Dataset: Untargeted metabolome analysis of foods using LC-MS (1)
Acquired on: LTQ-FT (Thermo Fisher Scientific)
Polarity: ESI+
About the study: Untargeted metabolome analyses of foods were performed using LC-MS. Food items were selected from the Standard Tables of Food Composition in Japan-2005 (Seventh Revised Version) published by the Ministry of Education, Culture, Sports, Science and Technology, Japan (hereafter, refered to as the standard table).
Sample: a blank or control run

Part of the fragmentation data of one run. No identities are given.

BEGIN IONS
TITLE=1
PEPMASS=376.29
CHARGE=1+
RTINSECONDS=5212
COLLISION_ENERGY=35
341.27 999
358.32 248
358.97 194
340.33 190
342.27 101
235.00 76
223.17 65
180.81 59
327.29 51
217.18 44
END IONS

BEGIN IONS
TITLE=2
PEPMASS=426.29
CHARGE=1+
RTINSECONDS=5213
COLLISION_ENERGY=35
407.95 999
389.44 345
386.20 227
161.11 183
357.67 167
263.06 143
377.29 142
402.16 123
409.05 118
380.20 103
END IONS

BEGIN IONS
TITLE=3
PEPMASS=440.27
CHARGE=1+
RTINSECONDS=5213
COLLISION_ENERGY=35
422.30 999
318.30 423
405.46 238
393.76 189
355.35 184
199.01 180
284.91 175
225.11 169
404.33 136
396.64 133
END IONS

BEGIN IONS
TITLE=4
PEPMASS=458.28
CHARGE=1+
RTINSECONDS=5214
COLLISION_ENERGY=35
440.09 999
391.63 536
390.99 509
348.40 463
154.78 410
422.45 309
212.56 253
427.11 217
164.01 211
413.07 181
END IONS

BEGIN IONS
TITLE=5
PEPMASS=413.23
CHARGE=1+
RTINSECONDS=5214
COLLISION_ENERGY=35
395.28 999
325.31 263
319.23 247
341.48 208
265.13 162
229.14 156
271.17 121
215.11 118
359.27 118
209.01 110
END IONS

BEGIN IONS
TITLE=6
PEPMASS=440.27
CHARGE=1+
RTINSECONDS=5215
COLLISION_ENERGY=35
422.10 999
386.55 423
428.54 369
425.17 332
259.39 320
391.03 267
404.97 206
185.36 198
295.30 185
408.64 180
END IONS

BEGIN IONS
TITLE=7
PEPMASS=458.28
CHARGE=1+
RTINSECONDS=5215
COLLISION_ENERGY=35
441.28 999
379.22 983
409.16 753
146.86 695
405.22 663
311.18 590
243.19 580
300.24 568
427.50 517
408.37 500
END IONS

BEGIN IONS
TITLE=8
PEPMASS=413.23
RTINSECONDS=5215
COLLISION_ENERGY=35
395.30 999
265.24 521
218.38 430
278.80 428
396.30 358
200.91 334
215.11 300
238.97 274
297.82 273
313.25 256
END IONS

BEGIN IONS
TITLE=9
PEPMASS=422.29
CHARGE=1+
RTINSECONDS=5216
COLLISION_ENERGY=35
405.09 999
404.06 918
337.09 549
355.18 369
344.68 354
347.32 272
181.01 271
236.12 267
281.37 234
386.81 218
END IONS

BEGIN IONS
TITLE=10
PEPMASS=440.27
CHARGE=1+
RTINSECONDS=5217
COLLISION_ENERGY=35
422.45 999
394.77 563
383.73 553
423.31 399
404.74 377
323.91 316
157.20 310
356.88 262
245.69 220
386.81 201
END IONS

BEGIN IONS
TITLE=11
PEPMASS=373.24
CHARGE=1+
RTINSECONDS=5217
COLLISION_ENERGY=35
355.24 999
281.39 436
265.39 202
311.34 126
337.36 124
339.65 116
257.41 99
324.34 89
173.36 73
239.06 71
END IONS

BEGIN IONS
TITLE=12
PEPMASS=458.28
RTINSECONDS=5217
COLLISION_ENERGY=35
440.27 999
371.19 993
409.36 874
426.81 445
441.11 404
415.12 355
255.00 271
184.88 198
329.20 187
172.90 179
END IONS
